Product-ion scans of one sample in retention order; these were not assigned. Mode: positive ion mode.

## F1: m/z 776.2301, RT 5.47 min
M/Z	abundance
184.0726	0.034
223.0625	0.053
266.9998	0.045
281.0504	0.147
297.0812	0.058
341.0184	0.129
355.0698	0.325
371.1013	0.382
389.1117	0.029
415.0382	0.024
429.0884	0.198
445.1200	0.213
503.1075	0.147
519.1380	0.051
593.4569	0.018
717.4484	0.017
741.1956	0.170
776.2328	1.000

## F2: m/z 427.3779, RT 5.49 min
M/Z	abundance
97.1039	0.068
105.0256	0.019
119.0858	0.045
121.1040	0.066
131.0828	0.063
139.1135	0.216
163.1460	0.024
185.1186	0.838
203.1261	0.091
269.2134	0.023
297.2493	0.187
315.2624	0.115
367.2526	0.079
410.3812	0.037
410.4021	0.131
427.3823	1.000

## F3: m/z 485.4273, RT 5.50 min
M/Z	abundance
59.0629	0.259
270.2769	0.019
271.2884	0.025
272.2808	0.019
450.4338	0.110
467.3308	0.033
468.4008	0.008
485.4285	1.000

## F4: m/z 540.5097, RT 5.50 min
M/Z	abundance
59.0631	0.171
88.1122	0.013
211.0902	0.020
253.0992	0.045
491.4408	0.047
505.4106	0.032
505.4480	0.071
540.5069	1.000

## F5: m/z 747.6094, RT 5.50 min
M/Z	abundance
184.0726	0.247
689.5580	1.000
747.6060	0.417

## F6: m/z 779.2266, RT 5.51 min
M/Z	abundance
184.0721	0.386
185.0777	0.039
281.0494	0.034
282.0513	0.035
283.0482	0.040
355.0656	0.054
356.0664	0.073
357.0674	0.059
358.0717	0.048
371.1016	0.054
372.1084	0.099
373.0970	0.057
374.1035	0.053
430.0900	0.049
431.0871	0.042
448.1150	0.051
744.1948	0.112
779.2291	1.000

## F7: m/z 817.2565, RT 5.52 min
M/Z	abundance
59.0620	0.049
179.1074	0.032
184.0728	0.026
219.1714	0.100
233.1936	0.025
490.3025	0.021
491.2874	0.050
526.2943	0.036
711.5838	0.025
730.5201	0.025
730.5558	0.040
744.4295	0.017
758.4099	0.026
759.5630	0.034
800.5003	0.022
800.5342	0.020
800.5665	0.026
817.2585	1.000

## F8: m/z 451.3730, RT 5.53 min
M/Z	abundance
59.0633	0.618
151.0706	0.187
165.0896	0.231
173.0837	0.158
177.0878	0.317
191.1040	0.111
265.1800	0.235
279.1927	0.259
293.2041	0.110
307.2176	0.197
321.2468	0.187
335.2519	0.206
335.2834	0.118
352.3675	0.271
373.3185	0.372
391.3212	0.422
409.3415	1.000
433.4102	0.451

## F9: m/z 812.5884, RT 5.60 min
M/Z	abundance
184.0731	0.120
752.5187	0.022
754.5389	1.000
812.5917	0.449

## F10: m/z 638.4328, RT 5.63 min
M/Z	abundance
88.1120	0.101
223.0515	0.035
279.1144	0.036
335.1779	0.045
453.1235	0.058
509.1880	0.183
565.2459	0.161
621.3083	1.000
638.4304	0.517

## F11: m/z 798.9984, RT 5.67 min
M/Z	abundance
124.9984	0.130
149.0196	0.071
149.0276	0.106
167.0292	0.112
184.0733	1.000
391.2710	0.667
391.2926	0.909
697.2646	0.153
738.5519	0.394

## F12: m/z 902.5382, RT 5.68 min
M/Z	abundance
118.0429	0.025
118.0839	0.020
119.0278	0.144
184.0724	0.024
476.3348	0.020
613.5114	0.070
613.5513	0.029
625.5153	0.177
745.4746	0.035
778.5284	0.041
802.5022	0.031
802.5560	0.022
804.5541	0.105
842.5214	0.035
843.4485	0.030
885.5276	0.021
885.5535	0.048
902.5302	1.000

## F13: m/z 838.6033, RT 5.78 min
M/Z	abundance
184.0738	0.102
780.5555	1.000
838.6096	0.215

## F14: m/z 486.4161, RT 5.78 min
M/Z	abundance
57.0710	0.064
71.0874	0.074
85.1040	0.082
99.0778	0.069
99.1125	0.069
101.0259	0.106
113.1375	0.034
127.1541	0.029
141.1654	0.079
197.2261	0.069
199.0913	0.140
211.2417	0.037
253.2873	0.406
283.2630	0.032
353.3022	0.341
469.3861	0.848
469.4268	0.067
486.4150	1.000

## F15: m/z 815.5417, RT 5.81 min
M/Z	abundance
184.0724	0.103
756.5529	0.078
757.5560	1.000

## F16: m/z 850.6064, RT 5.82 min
M/Z	abundance
184.0738	0.176
792.5600	1.000
850.5992	0.457

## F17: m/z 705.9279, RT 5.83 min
M/Z	abundance
86.0976	0.021
125.0000	0.047
184.0729	1.000
185.0758	0.505
186.0774	0.254
687.5686	0.088
703.3306	0.042

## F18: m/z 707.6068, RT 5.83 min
M/Z	abundance
184.0730	1.000
185.0754	0.595
186.0774	0.690
187.0811	0.205
188.0858	0.043
689.5499	0.033
689.5758	0.041
705.3445	0.036

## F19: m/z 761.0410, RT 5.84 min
M/Z	abundance
184.0741	0.225
478.3328	0.020
524.3256	0.023
609.9222	0.026
666.4801	0.021
703.5756	1.000
731.5004	0.024
761.0385	0.718

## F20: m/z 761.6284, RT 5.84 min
M/Z	abundance
184.0730	0.226
703.5748	1.000
761.6265	0.188

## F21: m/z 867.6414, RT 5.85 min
M/Z	abundance
184.0741	0.107
185.0757	0.028
780.5586	0.915
781.5480	0.026
782.5707	0.133
796.5685	0.060
807.5618	0.078
808.5619	0.035
808.5878	0.132
809.5799	1.000
849.6323	0.040
867.6451	0.890

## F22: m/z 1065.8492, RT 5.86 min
M/Z	abundance
184.0725	0.104
542.5038	0.032
666.4836	0.071
666.5068	0.028
703.5753	1.000
704.5757	0.022
725.5585	0.661
1065.8452	0.468

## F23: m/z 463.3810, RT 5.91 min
M/Z	abundance
147.0658	0.025
164.0854	0.031
165.0933	0.103
205.1267	0.021
337.2587	0.022
342.0146	0.033
403.3893	0.024
430.0870	0.124
430.3807	1.000
445.3795	0.025
446.1264	0.169
446.3606	0.107

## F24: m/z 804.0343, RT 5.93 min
M/Z	abundance
146.9813	0.073
184.0737	0.118
465.2407	0.026
599.5032	0.136
619.4812	0.026
620.4728	0.068
621.4850	0.818
744.4619	0.055
744.5421	0.021
744.5698	0.025
745.4749	1.000
745.5565	0.565
746.5486	0.035
778.5381	0.052
779.5345	0.037
782.5600	0.031
802.5247	0.051
804.0418	0.126

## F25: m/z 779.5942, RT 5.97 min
M/Z	abundance
146.9813	0.070
184.0728	0.158
574.4880	0.141
595.4691	0.144
596.4745	0.803
719.4593	0.094
720.4662	1.000
777.0511	0.036

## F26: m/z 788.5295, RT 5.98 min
M/Z	abundance
184.0723	0.264
185.0766	0.029
599.5016	0.033
603.5335	0.077
605.5147	0.022
647.5018	0.153
728.5161	0.058
729.4935	0.026
729.5925	0.081
730.5912	1.000

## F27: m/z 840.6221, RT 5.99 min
M/Z	abundance
184.0724	0.102
782.5684	1.000
840.6205	0.236

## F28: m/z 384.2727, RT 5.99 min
M/Z	abundance
81.0686	0.009
86.0948	0.018
104.1061	0.012
118.9214	0.027
136.9268	0.012
136.9348	0.016
162.9454	0.247
163.9546	0.012
180.9554	0.027
180.9715	0.009
222.0204	0.057
262.2499	0.122
264.2701	0.011
286.2691	0.011
292.3058	0.012
302.1461	0.031
375.2710	0.260
384.2748	1.000

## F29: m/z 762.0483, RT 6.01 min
M/Z	abundance
184.0745	0.106
472.2654	0.033
478.3478	0.025
500.3020	0.020
502.3344	0.025
528.4765	0.023
568.5087	0.076
621.4754	0.061
633.9193	0.029
666.4794	0.020
692.4915	0.098
693.5186	0.020
703.5782	0.178
704.5533	0.034
725.5530	0.020
732.4985	0.024
751.5523	0.031
762.0439	1.000

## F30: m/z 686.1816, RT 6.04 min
M/Z	abundance
149.0231	0.106
167.0333	0.015
205.0846	0.035
207.0321	0.045
223.0640	0.094
266.9991	0.063
279.1574	0.067
281.0503	0.191
297.0847	0.097
341.0233	0.022
355.0697	0.574
371.1020	0.355
373.0786	0.039
391.2860	0.244
429.0898	0.133
669.1639	0.033
686.1839	1.000

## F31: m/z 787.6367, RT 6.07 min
M/Z	abundance
184.0723	0.632
185.0743	0.080
186.0772	0.032
478.3374	0.040
646.5185	0.043
727.5696	0.104
728.4744	0.087
729.5883	1.000
733.5397	0.023
785.0568	0.030

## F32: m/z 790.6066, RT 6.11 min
M/Z	abundance
184.0728	0.178
732.5529	1.000

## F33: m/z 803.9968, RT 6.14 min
M/Z	abundance
124.9998	0.026
184.0727	0.766
185.0761	0.103
599.5120	0.038
621.4848	0.176
745.4722	0.227
782.5687	0.759
783.5718	1.000
784.5765	0.437
801.0344	0.021

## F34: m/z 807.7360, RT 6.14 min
M/Z	abundance
86.0979	0.035
124.9999	0.086
184.0727	1.000
185.0752	0.407
496.3369	0.026
497.3430	0.030
804.9966	0.173

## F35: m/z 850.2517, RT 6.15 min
M/Z	abundance
207.0316	0.013
223.0647	0.026
267.0011	0.026
281.0522	0.072
297.0810	0.017
341.0190	0.072
355.0697	0.286
371.1007	0.214
415.0364	0.017
429.0869	0.111
445.1201	0.145
503.0981	0.019
503.1208	0.018
519.1375	0.023
577.1230	0.022
806.5782	0.012
815.2115	0.130
850.2499	1.000

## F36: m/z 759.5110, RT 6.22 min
M/Z	abundance
86.0971	0.045
124.9995	0.108
166.0626	0.021
184.0721	1.000
184.8553	0.036
184.9613	0.067
185.0745	0.401
496.3387	0.037
497.3413	0.050
503.3295	0.022
576.5062	0.029
757.1516	0.179

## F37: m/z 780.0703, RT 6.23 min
M/Z	abundance
146.9822	0.023
184.0733	0.352
185.0758	0.044
575.5067	0.032
597.4835	0.175
721.4775	0.227
758.5694	0.563
759.5704	1.000
760.5749	0.496

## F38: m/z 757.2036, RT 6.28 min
M/Z	abundance
124.9995	0.026
184.0726	1.000
185.0758	0.113
575.4819	0.021
754.5646	0.024
755.5308	0.029

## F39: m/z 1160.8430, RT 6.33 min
M/Z	abundance
184.0717	0.088
758.5726	0.670
759.5705	0.198
759.6132	0.079
760.5859	0.055
780.5474	0.630
781.5313	0.109
781.5603	0.241
782.5446	0.112
782.5700	0.115
782.5944	0.094
783.5375	0.097
784.5925	0.099
804.5484	0.215
805.5450	0.194
808.5826	0.271
808.6045	0.112
1160.8285	1.000

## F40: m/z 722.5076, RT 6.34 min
M/Z	abundance
184.0740	0.025
185.0738	0.013
201.1601	0.015
266.2918	0.006
267.2119	0.008
279.2659	0.014
359.2556	0.225
361.2750	0.020
362.2380	0.007
364.2617	0.139
438.3039	0.011
482.2698	0.028
581.4893	0.103
581.5380	0.010
704.4797	0.007
720.2242	0.008
720.2766	0.008
722.5125	1.000

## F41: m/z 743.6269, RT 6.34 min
M/Z	abundance
184.0731	1.000
314.2798	0.020
600.5083	0.073
601.5129	0.067
602.5121	0.344
725.6021	0.040

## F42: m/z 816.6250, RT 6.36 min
M/Z	abundance
184.0735	0.148
758.5720	1.000

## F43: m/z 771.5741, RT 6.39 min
M/Z	abundance
184.0738	0.098
185.0765	0.021
579.5350	0.028
580.5345	0.107
581.5472	0.081
582.5409	0.357
754.5543	0.048
758.5494	0.008
758.5852	0.014
771.5730	1.000

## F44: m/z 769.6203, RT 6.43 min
M/Z	abundance
184.0725	0.384
185.0772	0.025
579.5327	0.113
580.5357	1.000
626.5226	0.099
627.5253	0.073
628.5264	0.475
710.4740	0.023
752.5492	0.074

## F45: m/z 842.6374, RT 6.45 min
M/Z	abundance
184.0729	0.100
784.5847	1.000
842.6384	0.211

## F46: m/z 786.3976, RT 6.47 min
M/Z	abundance
124.9999	0.052
184.0726	1.000
185.0757	0.494
186.0772	0.219
784.0814	0.095

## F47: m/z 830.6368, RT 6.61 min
M/Z	abundance
184.0714	0.127
647.5023	0.063
771.4885	0.077
772.5827	1.000

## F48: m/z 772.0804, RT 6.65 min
M/Z	abundance
125.0003	0.023
184.0727	1.000
185.0746	0.044
186.0768	0.032
504.3394	0.023
577.5161	0.023
599.4997	0.072
600.5068	0.046
723.4948	0.096
724.4971	0.069
760.5839	0.736
761.5820	0.647
772.0737	0.250

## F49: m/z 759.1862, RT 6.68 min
M/Z	abundance
124.9997	0.027
184.0731	1.000
185.0760	0.194
186.0782	0.039

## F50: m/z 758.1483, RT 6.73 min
M/Z	abundance
124.9995	0.025
184.0734	1.000
185.0763	0.049

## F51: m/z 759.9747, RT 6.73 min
M/Z	abundance
86.0972	0.021
124.9999	0.052
184.0728	1.000
185.0755	0.026
496.3380	0.037
758.1570	0.104

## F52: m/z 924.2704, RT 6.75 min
M/Z	abundance
266.9957	0.015
281.0480	0.029
297.0909	0.014
341.0220	0.081
355.0683	0.166
371.1066	0.169
429.0878	0.174
445.1123	0.077
445.1349	0.038
503.0998	0.014
519.1475	0.046
782.5729	0.018
809.6741	0.023
837.5824	0.023
837.6201	0.024
857.5720	0.012
889.2407	0.076
924.2687	1.000

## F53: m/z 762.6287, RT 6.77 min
M/Z	abundance
124.9999	0.036
184.0728	1.000
185.0759	0.459
186.0775	0.209
385.2742	0.038
760.1599	0.078

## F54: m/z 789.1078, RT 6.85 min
M/Z	abundance
124.9997	0.043
184.0732	1.000
185.0765	0.296
186.0775	0.145
786.1039	0.021

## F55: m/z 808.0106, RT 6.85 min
M/Z	abundance
146.9812	0.033
184.0735	0.490
185.0750	0.057
603.5388	0.065
625.5187	0.233
749.5125	0.310
786.5964	0.866
787.6026	1.000
788.6115	0.293

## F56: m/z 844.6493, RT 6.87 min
M/Z	abundance
184.0726	0.108
786.6015	1.000
844.6491	0.270

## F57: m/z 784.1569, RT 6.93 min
M/Z	abundance
124.9989	0.027
184.0733	1.000
185.0764	0.061

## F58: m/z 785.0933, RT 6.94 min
M/Z	abundance
124.9991	0.025
184.0729	1.000
185.0772	0.080
760.5865	0.032
761.5898	0.038
782.5756	0.043
783.5738	0.035
785.0820	0.021

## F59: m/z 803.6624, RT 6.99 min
M/Z	abundance
184.0730	0.196
185.0753	0.013
413.2619	0.016
604.5253	0.013
743.5790	0.013
744.5782	0.019
744.6047	0.013
745.5936	0.445
796.5901	0.010
803.6584	1.000

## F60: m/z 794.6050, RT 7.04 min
M/Z	abundance
184.0732	0.150
653.5514	0.419
794.5992	1.000

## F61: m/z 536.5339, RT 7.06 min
M/Z	abundance
252.2699	0.012
253.2713	0.021
254.2720	0.005
264.2695	0.130
265.2711	0.243
266.2748	0.132
281.0513	0.013
282.2808	0.019
283.2813	0.029
284.2840	0.016
503.1111	0.009
506.5107	0.006
506.5310	0.011
518.5192	0.070
536.5276	1.000

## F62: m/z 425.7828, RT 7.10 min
M/Z	abundance
109.1038	0.025
154.0303	0.023
163.0183	0.047
323.2182	0.044
323.2398	0.033
345.2095	1.000

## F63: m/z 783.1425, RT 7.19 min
M/Z	abundance
184.0723	1.000
185.0773	0.094
598.5579	0.120
599.5472	0.153
600.5685	0.034
601.5415	0.037
642.5445	0.034
722.5500	0.126
723.5424	0.249
724.5497	0.191
725.4967	0.054
762.5997	0.073
781.6142	0.515

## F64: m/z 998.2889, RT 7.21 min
M/Z	abundance
221.0786	0.007
223.0626	0.010
266.9971	0.015
281.0509	0.043
295.1026	0.006
297.0808	0.006
341.0160	0.040
355.0679	0.132
371.1006	0.168
415.0322	0.008
429.0870	0.105
445.1189	0.112
503.1078	0.054
519.1329	0.018
947.2101	0.013
963.2466	0.108
995.1215	0.011
998.2864	1.000

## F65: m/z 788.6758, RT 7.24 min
M/Z	abundance
86.0975	0.029
125.0000	0.075
184.0725	1.000
185.0743	0.062
186.0769	0.035
524.3690	0.057
786.1007	0.151

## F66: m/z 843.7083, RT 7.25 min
M/Z	abundance
184.0724	0.166
785.6507	1.000

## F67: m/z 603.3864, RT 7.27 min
M/Z	abundance
271.2077	0.056
335.1782	1.000
585.5594	0.495
585.5919	0.083

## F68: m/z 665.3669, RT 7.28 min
M/Z	abundance
159.0788	0.037
177.0913	0.025
215.1424	0.077
241.0635	0.026
271.2025	0.088
279.1160	0.058
297.1252	0.037
305.0341	0.027
335.1731	0.081
353.1873	0.030
361.0929	0.039
417.1586	0.043
511.1989	0.074
549.2529	0.048
567.2624	0.326
605.3151	0.661
623.3253	1.000
665.3755	0.369

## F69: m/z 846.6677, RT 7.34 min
M/Z	abundance
184.0732	0.114
788.6161	1.000
846.6562	0.385

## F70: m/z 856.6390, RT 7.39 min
M/Z	abundance
184.0728	0.107
797.6251	0.009
798.6277	0.131
856.6433	1.000

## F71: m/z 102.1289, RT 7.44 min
M/Z	abundance
58.0673	0.029
60.0469	1.000
60.0832	0.220
102.1286	0.877

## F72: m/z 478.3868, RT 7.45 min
M/Z	abundance
88.0739	0.039
88.1124	0.910
478.3837	1.000

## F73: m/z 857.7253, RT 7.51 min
M/Z	abundance
184.0729	0.120
797.6378	0.022
798.6246	0.027
799.6549	1.000

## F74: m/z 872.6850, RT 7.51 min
M/Z	abundance
184.0724	0.108
814.6316	1.000

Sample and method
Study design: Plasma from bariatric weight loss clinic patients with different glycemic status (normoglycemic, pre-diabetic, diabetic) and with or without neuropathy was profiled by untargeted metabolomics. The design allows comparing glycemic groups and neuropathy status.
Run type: pooled QC
Method: reversed-phase LC-MS positive mode QTOF
Project: Metabolomics Workbench ST000743 - GNPS - Metabolomics of bariatric weight loss
